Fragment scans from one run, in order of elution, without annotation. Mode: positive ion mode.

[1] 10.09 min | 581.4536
105.0395/4 107.0556/16 108.0600/3 119.0573/4 121.0736/5 133.0746/7 145.0764/5 147.0927/5 159.0935/8 161.1111/3 169.0769/3 171.0937/4 173.1106/5 185.1111/3 187.1290/4 197.1119/4 209.1339/3 211.1305/4 267.1956/8 284.2231/4 285.2084/4 323.1889/3 325.2031/100 326.2061/16 327.2171/6 578.4440/19 579.4424/14 581.4525/73

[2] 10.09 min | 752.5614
97.0332/4 107.0561/4 119.0574/4 121.0733/4 129.0282/7 133.0745/5 135.0913/3 147.0920/5 159.0949/4 161.1092/5 203.1606/9 269.2136/7 294.3015/8 307.2881/15 325.2033/9 330.2673/5 361.2648/100 362.2680/24 363.2717/4 392.2852/28 393.2898/10 495.3424/4 581.4479/7 611.5389/9 612.5424/5 749.5148/20 750.5308/7 752.5553/5

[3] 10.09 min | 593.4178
95.0527/1 109.0727/1 121.0741/1 147.0910/1 149.0732/2 159.0924/1 173.1089/2 257.2107/1 280.2507/3 307.1910/1 310.2959/1 337.1672/100 338.1705/22 339.1793/4 590.4797/3 590.9249/1 591.4736/39 593.4156/14

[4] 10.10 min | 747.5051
184.0526/68 185.0565/4 205.0653/3 223.0791/2 233.0641/6 251.0755/22 269.0876/24 269.2107/2 270.0908/5 294.3038/2 307.2891/2 308.1376/5 325.2053/5 361.2658/16 392.2837/5 575.3590/6 581.4536/8 582.4575/3 603.5369/2 632.4158/2 635.3768/4 684.5148/4 685.5261/4 687.4806/13 688.4886/7 744.5410/37 745.5458/22 747.5049/100

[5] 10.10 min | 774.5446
79.0207/3 120.9374/20 145.9713/6 163.9855/51 184.0551/9 269.0904/6 270.0905/4 307.2878/22 308.2911/5 325.2054/4 414.2686/4 445.2652/6 463.2178/19 464.2205/5 581.4547/6 582.4525/4 611.5406/10 612.5396/6 633.5230/31 634.5279/16 635.5240/5 651.5323/6 731.5004/82 732.5052/47 733.5054/13 771.5830/9 772.5806/8 774.5438/100

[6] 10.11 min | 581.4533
79.0202/3 93.0380/2 105.0394/3 107.0553/15 119.0571/3 121.0739/3 133.0745/6 135.0913/2 145.0759/4 147.0921/4 159.0936/6 161.1086/2 171.0930/2 173.1103/5 185.1107/2 191.1231/2 211.1289/3 227.1636/3 267.1953/5 284.2229/2 285.2079/2 307.1924/2 325.2030/100 326.2061/24 327.2127/4 578.4465/32 579.4445/13 581.4527/56

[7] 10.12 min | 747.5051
184.0522/49 185.0566/3 187.0551/3 205.0681/6 223.0809/2 233.0638/8 251.0754/24 252.0801/5 269.0879/30 270.0922/5 307.2878/3 308.1366/4 325.2041/3 361.2648/16 392.2847/4 575.3559/7 581.4528/6 582.4570/2 632.4199/3 635.3784/5 684.5215/5 685.5208/4 687.4828/16 688.4882/9 689.4947/3 744.5432/40 745.5453/24 747.5046/100

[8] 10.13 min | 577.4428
79.0199/1 95.0543/1 105.0404/1 107.0557/3 109.0721/1 121.0735/1 133.0740/1 135.0893/1 145.0762/1 147.0919/1 159.0936/1 173.1118/1 201.1429/1 237.1305/2 267.1985/1 295.1761/9 296.1786/2 323.1870/1 325.2031/15 326.2081/1 535.3956/2 536.3983/1 575.4224/1 575.4631/1 577.4421/100

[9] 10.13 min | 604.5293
93.0377/17 105.0387/14 107.0555/21 119.0572/20 133.0752/21 145.0769/17 147.0916/66 157.0789/17 159.0941/21 161.1100/38 199.1287/15 201.1444/14 209.0977/13 211.1293/13 223.1128/13 227.1612/20 255.1609/15 267.1954/40 283.1572/12 285.2090/31 315.1828/61 316.1859/15 345.2313/36 347.2128/100 348.2143/25 601.4809/95 601.5549/15 602.4793/65

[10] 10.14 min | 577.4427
107.0555/1 237.1289/2 253.1261/1 295.1762/13 296.1785/2 323.1890/1 325.2031/4 535.3947/3 536.4033/1 575.3838/1 575.4641/1 577.4428/100

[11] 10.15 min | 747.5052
119.0565/3 184.0523/77 185.0562/8 205.0665/5 233.0640/4 251.0752/49 252.0815/3 262.1284/4 269.0880/16 270.0910/4 307.2885/6 308.1364/7 361.2647/36 381.2209/4 392.2844/11 572.3925/5 575.3558/6 611.5485/3 632.4138/5 633.4179/3 635.3748/6 684.5226/9 685.5237/5 687.4854/9 688.4907/4 744.5413/100 745.5469/57 747.5052/96

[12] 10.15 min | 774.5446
81.0358/4 97.0348/3 120.9382/25 121.0725/3 135.0900/5 145.9732/14 163.9853/63 176.9703/4 184.0524/5 307.2876/24 414.2638/5 427.2500/4 445.2607/9 463.2178/32 464.2223/6 611.5396/11 612.5406/7 633.5239/45 634.5259/24 635.5265/4 651.5335/6 731.5003/100 732.5046/42 733.5094/15 771.5371/8 771.6158/8 772.5702/9 774.5447/95

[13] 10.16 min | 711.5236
151.0509/5 163.0521/7 165.0679/19 166.0713/2 175.0525/2 177.0690/8 191.0856/5 203.0876/8 205.1026/3 255.1584/2 273.1356/3 273.1698/8 274.1765/2 283.1566/9 284.1614/2 301.1678/29 302.1726/6 315.1827/2 333.1956/100 334.1985/24 335.2016/3 352.3121/3 379.3136/4 416.3130/2 708.5217/3 708.5724/2 708.6156/2 709.5342/3

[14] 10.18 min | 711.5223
151.0504/7 163.0521/7 165.0683/21 166.0727/3 177.0694/8 189.0712/2 191.0864/5 203.0883/10 205.1027/4 255.1585/4 273.1354/3 273.1711/11 274.1732/2 283.1552/10 284.1592/3 301.1674/30 302.1713/7 315.1818/2 333.1955/100 334.1989/22 335.2034/3 352.3125/5 379.3124/5 416.3114/5 576.4958/3 708.5808/3 709.5333/2 709.5764/2

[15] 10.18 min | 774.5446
109.0713/5 120.9382/31 121.0732/6 145.9740/12 163.9851/63 184.0532/5 276.2564/15 277.2570/10 307.2878/18 308.2875/6 414.2700/6 445.2639/9 463.2166/22 464.2190/7 611.5392/7 612.5406/8 633.5232/34 634.5260/20 635.5301/5 651.5345/8 731.5006/95 732.5058/54 733.5090/10 771.5561/8 771.6049/8 772.5844/6 772.6154/6 774.5442/100

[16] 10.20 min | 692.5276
95.0521/1 108.0202/1 152.0432/1 154.0970/1 161.1100/1 277.1995/1 357.1935/1 374.2941/16 375.2965/2 376.3167/2 381.2911/1 436.2789/1 438.2961/31 439.3008/9 440.2968/1 443.3464/1 557.4890/2 558.4841/6 559.4892/2 612.5358/1 614.5244/1 628.5279/30 629.5300/12 630.5362/5 631.5439/2 689.5314/15 690.5381/6 692.5267/100

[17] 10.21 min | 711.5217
149.0710/2 151.0506/7 155.0826/2 163.0518/9 165.0683/23 166.0733/2 175.0538/2 177.0689/11 189.0716/3 191.0869/4 203.0878/10 205.1016/4 255.1593/3 273.1340/3 273.1700/9 274.1772/2 283.1553/11 284.1579/2 301.1679/27 302.1702/5 315.1832/3 333.1955/100 334.1983/26 335.2001/3 352.3084/2 379.3128/5 708.5800/4 709.5422/4

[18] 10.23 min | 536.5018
94.0338/2 119.0571/1 121.0732/1 245.2105/2 250.2372/8 251.2411/2 256.2482/4 262.2383/100 263.2417/22 264.2477/2 280.2498/19 281.2538/4 500.4773/1 518.4894/3 519.4957/1

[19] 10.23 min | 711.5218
149.0703/2 151.0511/7 157.0986/2 163.0513/10 165.0676/20 166.0707/2 175.0540/2 177.0696/12 183.1180/2 191.0854/7 203.0872/9 204.0919/2 205.1038/5 255.1595/2 273.1350/4 273.1706/9 283.1555/9 301.1671/32 302.1709/6 315.1847/3 333.1956/100 334.1978/21 379.3152/3 380.3172/2 495.2632/3 708.5269/2 708.5855/4 709.5717/5

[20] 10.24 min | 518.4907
82.0315/1 94.0339/3 95.0547/1 96.0486/1 109.0715/1 119.0569/2 121.0739/2 123.0900/2 133.0751/2 149.1061/1 193.1752/1 245.2106/3 250.2383/9 251.2436/2 256.2487/3 261.1680/2 262.2379/100 263.2410/20 264.2463/2 280.2498/17 281.2538/5 500.4795/2 515.3502/2 515.3895/1 516.3660/2 518.4930/2

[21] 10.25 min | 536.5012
91.0228/1 94.0334/3 95.0541/2 109.0713/1 119.0567/1 121.0726/1 133.0747/1 245.2107/1 250.2372/10 251.2405/2 256.2482/4 262.2383/100 263.2416/20 264.2464/3 280.2498/16 281.2542/3 282.2637/1 500.4804/1 518.4902/2 519.4954/1

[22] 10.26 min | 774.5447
120.9379/26 121.0725/3 145.9736/9 163.9851/72 184.0526/3 203.1617/4 289.2745/3 307.2887/18 308.2933/8 320.1397/6 414.2692/3 427.2534/3 445.2686/6 463.2167/23 464.2213/8 611.5381/11 612.5416/5 633.5240/35 634.5284/23 635.5261/4 651.5350/5 652.5350/3 731.5017/100 732.5057/48 733.5070/14 771.5813/4 772.5827/4 774.5446/96

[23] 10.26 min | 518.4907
67.0184/3 94.0317/5 123.0533/6 135.0928/3 182.1666/3 219.1931/3 223.0693/3 237.0888/4 249.1753/4 250.2403/12 251.2397/4 256.2451/6 261.1687/7 262.2386/100 263.2408/17 264.2490/4 280.2486/26 281.2549/5 481.2456/3 515.3514/6 515.4045/7 516.3591/4 516.4491/9

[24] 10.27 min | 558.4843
119.0571/5 122.0698/15 123.0157/4 135.0900/5 143.0620/4 145.0770/10 159.0915/6 175.1273/5 177.1106/4 180.1533/4 201.1446/5 202.1163/4 273.1671/5 276.2202/10 301.1995/15 302.2382/12 302.2693/7 303.1838/13 303.2157/9 304.2190/4 305.2352/11 320.2473/19 337.1505/11 449.2857/7 538.5166/4 555.4374/20 556.4509/15 558.4841/100

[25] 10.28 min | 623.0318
269.9236/5 289.9300/5 290.9142/5 291.9256/4 329.9484/5 331.9430/11 351.9513/9 353.9450/3 373.9569/5 393.9637/22 395.9561/4 413.9688/14 415.9648/12 455.9825/19 457.9789/6 475.9898/19 477.9856/37 478.9845/4 540.0047/90 541.0065/12 558.0153/28 559.0168/3 623.0315/100

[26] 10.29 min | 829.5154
138.0648/2 166.0640/4 184.0546/3 188.0466/1 236.1848/1 248.0757/13 279.1179/3 301.1039/1 346.2082/1 388.2342/3 515.3974/1 573.2692/4 574.2699/2 576.2708/2 583.4805/1 658.5089/2 680.4869/2 716.4666/1 771.5543/1 793.5380/6 794.5466/3 825.6002/2 825.6854/2 826.6064/6 826.6935/2 827.4712/1 827.6289/15 829.5140/100

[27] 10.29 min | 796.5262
104.0780/1 121.0743/1 123.0147/1 124.9075/1 128.1175/1 167.9564/10 184.0526/14 185.0544/1 185.9688/5 194.9832/2 203.1600/1 226.0019/1 291.1450/1 349.2036/1 361.2664/3 427.2489/1 437.1943/1 539.3743/1 558.4875/1 725.5586/3 726.5666/1 753.4793/3 754.4847/2 792.6000/11 793.4799/2 793.6066/19 794.6145/8 796.5270/100

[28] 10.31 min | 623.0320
269.9229/4 287.9342/4 289.9302/5 291.9259/4 331.9435/11 351.9517/7 373.9572/5 393.9634/17 395.9581/4 413.9708/13 415.9668/9 455.9833/14 457.9732/5 475.9913/20 477.9837/36 540.0046/87 541.0059/14 558.0154/27 559.0228/5 623.0318/100

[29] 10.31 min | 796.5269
104.0752/2 124.9090/1 167.9571/11 184.0525/14 185.0577/2 185.9692/3 194.9865/2 195.0822/1 226.0062/2 227.1638/1 285.2166/1 349.1948/2 361.2625/1 365.1918/1 469.3075/1 561.4285/1 725.5548/9 726.5583/5 727.5636/1 735.5989/1 747.5340/1 753.4841/4 754.4854/2 792.5877/2 793.5936/12 794.5109/2 794.5839/7 796.5267/100

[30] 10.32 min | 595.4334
93.0406/6 101.0403/6 121.0710/6 177.1067/9 181.0653/7 200.1451/6 257.2105/8 309.2018/12 310.2985/9 337.1670/74 337.2039/11 338.1812/6 339.1863/16 339.2198/21 340.1851/7 340.2220/7 341.2005/47 342.1984/13 342.2320/5 343.2114/14 465.3256/10 531.4413/6 535.4014/9 592.4689/44 592.6708/6 593.3228/8 593.4619/60 595.4346/100

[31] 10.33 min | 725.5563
104.0770/1 132.0726/1 337.2613/1 371.2122/5 469.3090/32 470.3137/7 471.3144/2 561.4218/1 593.5077/3 594.5158/1 665.4829/1 685.4347/2 686.4350/1 722.5635/1 723.5551/2 725.5560/100

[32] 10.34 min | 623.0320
289.9286/4 331.9430/6 351.9472/5 353.9455/3 393.9617/14 413.9697/10 415.9644/9 455.9804/16 475.9873/13 477.9836/27 478.9926/4 540.0037/71 541.0085/10 558.0139/24 620.5237/4 623.0323/100

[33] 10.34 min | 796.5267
104.0765/2 124.9078/2 167.9569/11 184.0519/13 185.0567/1 185.9694/3 189.1467/1 194.9831/2 226.0051/1 233.0654/1 349.2040/1 361.2624/2 469.3055/5 470.3055/2 561.4338/2 562.4226/1 725.5554/24 726.5580/13 727.5696/2 730.5485/1 747.5411/1 753.4862/4 754.4852/2 792.5828/1 793.5261/2 793.6130/5 794.5680/3 796.5261/100

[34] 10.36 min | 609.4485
107.0548/1 121.0724/1 149.1081/1 353.1998/21 354.2045/5 355.2165/1 357.2347/2 606.4867/1 607.3705/1 607.4387/1 607.5193/1 609.4493/100

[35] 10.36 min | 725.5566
104.0779/2 121.0714/1 132.0743/1 165.0691/1 278.1678/1 337.2649/3 347.2069/1 348.2102/1 358.3063/1 371.2103/1 419.2426/1 420.2462/1 422.3024/1 469.3101/33 470.3122/9 471.3183/2 561.4277/1 593.5090/3 594.5141/1 658.5809/1 662.5434/2 667.5580/1 685.4362/3 686.4383/2 687.4531/1 722.5650/5 723.5656/5 725.5556/100

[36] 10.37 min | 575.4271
316.1871/1 317.2382/1 321.1678/1 323.1862/1 351.1675/3 352.1718/1 463.2982/23 464.3025/6 465.3050/1 515.4366/1 572.4440/1 573.3860/1 573.4481/4 575.4269/100

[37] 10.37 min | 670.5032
121.0727/1 147.0918/1 147.9872/2 226.1645/1 259.1158/1 334.1203/1 350.3010/1 371.2093/1 381.3442/1 411.2831/1 413.2639/1 416.2588/1 417.3023/15 418.3056/3 428.2320/2 446.2456/8 447.2493/2 542.4923/1 558.3750/19 559.3780/8 560.3813/2 560.5024/2 610.5179/1 667.4047/1 667.5190/4 668.4171/1 668.5340/3 670.5024/100

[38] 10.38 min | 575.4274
145.0748/1 317.1986/1 317.2361/1 321.1772/1 323.1847/1 333.1570/1 351.1668/4 352.1693/1 463.2986/24 464.3016/7 465.3083/1 515.4368/1 516.4469/1 572.4535/1 572.5012/1 573.4443/3 573.4794/3 575.4276/100

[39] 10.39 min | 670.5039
135.0892/1 137.0432/1 147.0906/2 147.9862/2 149.1072/1 161.1085/1 175.1281/1 179.0576/3 310.2640/2 334.1187/1 350.3020/1 381.3477/1 383.3589/1 411.2776/1 417.3022/46 418.3062/9 428.2371/1 446.2483/9 447.2511/2 542.4955/2 558.3760/19 559.3774/9 560.3870/1 560.5013/3 667.5145/7 668.5236/6 668.5805/3 670.5028/100

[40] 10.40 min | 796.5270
104.0758/1 107.0558/1 124.9084/2 167.9572/10 168.9614/2 184.0529/10 185.9683/3 194.9830/4 226.0035/1 291.1457/1 349.2055/2 361.2628/1 470.3159/1 540.3344/1 673.5486/1 725.5540/9 726.5599/6 727.5637/2 753.4879/3 754.4938/2 792.6105/1 793.4925/1 793.5634/2 793.6164/3 794.5117/1 794.5696/1 794.6227/2 796.5276/100

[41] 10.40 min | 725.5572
95.0543/1 104.0749/1 123.0561/1 132.0764/2 165.0665/1 317.1652/1 319.1802/2 333.1971/1 337.2654/2 347.2126/1 352.3118/2 353.3195/1 416.3112/3 422.3016/1 469.3101/36 470.3137/12 471.3166/2 473.3069/1 593.5125/2 662.5484/2 663.5471/1 685.4372/3 686.4500/1 722.4920/1 722.5590/3 723.5558/4 723.6739/1 725.5573/100

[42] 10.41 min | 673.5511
135.0914/2 137.0434/2 147.0927/1 161.1085/1 163.1233/1 179.0571/4 221.0637/1 244.1774/2 310.2633/10 311.2636/2 355.2094/1 357.1998/1 374.2641/4 375.2647/1 381.3479/4 383.3603/2 417.3022/55 418.3047/15 419.3104/2 446.2516/2 451.2242/2 558.3781/6 559.3751/3 563.3539/11 564.3569/2 670.5067/19 671.4982/23 673.5494/100

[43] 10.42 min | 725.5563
81.0349/1 104.0773/2 132.0758/1 165.0660/1 237.0932/1 337.2569/1 349.1891/1 352.3121/3 381.3500/1 416.3147/3 422.3003/1 469.2512/1 469.3095/32 470.3104/8 471.3138/1 472.3659/1 511.2591/1 567.3249/1 593.5104/3 594.5167/1 623.3819/1 645.5139/1 685.4367/3 686.4451/1 722.5551/3 722.6386/1 723.5624/4 725.5555/100

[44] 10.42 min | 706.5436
83.0506/2 93.0227/1 97.0709/2 152.0445/3 315.2755/2 374.2962/8 375.3001/2 377.3109/2 402.2899/3 438.2950/27 439.3008/5 440.2942/2 447.3245/2 448.3195/2 451.2990/2 453.3182/2 495.2655/2 551.3267/3 572.4946/2 607.3857/2 642.5441/23 643.5433/13 644.5534/3 663.4587/3 691.5209/2 703.5597/16 704.5599/8 706.5411/100

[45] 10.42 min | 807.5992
104.0779/2 132.0773/2 147.0898/1 161.0715/1 184.0508/1 221.0618/1 225.1892/1 237.0933/1 301.1242/1 367.1785/1 371.2002/1 402.2990/1 470.3094/1 527.3489/2 528.3605/1 572.4996/1 627.4504/1 641.5298/1 687.4861/1 725.5618/2 727.5768/1 748.5605/1 803.6249/6 804.6279/11 805.1333/1 805.5241/2 805.6021/4 807.6013/100

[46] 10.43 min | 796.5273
104.0760/4 124.9092/1 132.0757/1 145.0762/2 167.9568/11 168.9646/1 173.1112/1 184.0521/20 185.9701/7 194.9832/2 226.0040/1 257.2089/2 275.2170/1 469.3046/5 470.3243/2 621.4843/2 725.5576/28 726.5578/15 727.5562/5 728.5673/1 747.5277/2 753.4885/4 793.4904/2 793.5754/5 793.6356/3 794.5151/1 794.5891/5 796.5280/100

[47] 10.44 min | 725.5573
104.0768/1 337.2628/2 338.2622/1 352.3111/1 469.3091/43 470.3125/10 471.3146/2 495.2623/1 497.3416/1 593.5125/3 594.5115/1 685.4366/1 722.5592/2 723.5581/2 725.5568/100

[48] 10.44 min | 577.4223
93.0396/1 95.0549/1 107.0551/2 119.0566/1 121.0739/1 139.0881/1 147.0912/1 157.0786/1 171.0962/1 173.1107/1 185.1119/1 199.1330/1 213.1469/1 262.2375/2 297.1970/1 319.2171/1 321.1729/5 322.1745/2 323.1863/4 325.2033/4 339.1826/1 351.1717/1 463.3007/4 464.3103/2 574.4769/2 574.5229/2 575.4261/21 577.4217/100

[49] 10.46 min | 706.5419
83.0537/9 84.9955/9 91.0208/8 93.0222/13 97.0694/26 109.0697/7 111.0854/12 139.1209/10 251.2172/7 312.2669/8 313.2623/11 315.2759/18 359.2878/10 374.2956/16 377.2986/8 411.3845/8 438.2988/12 447.3102/10 451.2875/9 495.2625/8 551.3315/11 642.5513/18 643.5456/24 644.5313/12 703.5598/42 703.6211/9 704.5512/19 706.5389/100

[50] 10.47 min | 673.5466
95.0546/2 107.0565/1 109.0716/2 121.0750/3 123.0894/2 135.0903/2 147.0925/5 149.1081/4 159.0928/2 161.1087/7 163.1234/2 175.1259/4 215.1615/2 255.2012/2 257.2107/2 297.2462/2 323.2847/4 381.3437/9 382.3504/3 417.3027/7 418.3047/2 563.3563/3 564.3658/2 645.5372/2 670.5090/4 671.4981/4 671.5856/2 673.5402/100

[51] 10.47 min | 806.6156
104.0773/1 184.0519/1 802.6231/2 803.6272/7 804.6318/2 806.6158/100

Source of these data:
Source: Sarcophyton glaucum
Acquired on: maXis
Study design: Crude extracts of Sarcophyton soft corals collected around Palau were profiled by LC-MS/MS to explore cembranoid diterpene chemistry. Samples cover two species and genetic clades from several reef sites, alongside reference cembranoid standards and blanks.
Latitude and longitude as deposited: 7.31 N, 134.52 E
Setting: KB Channel
Strain: S. glaucum clade F
Material: soft coral crude extract
Method: C18 reverse phase, ESI positive, maXis
Extract: dichloromethane-methanol (1:1)
Title: Sarcophyton coral samples from Palau
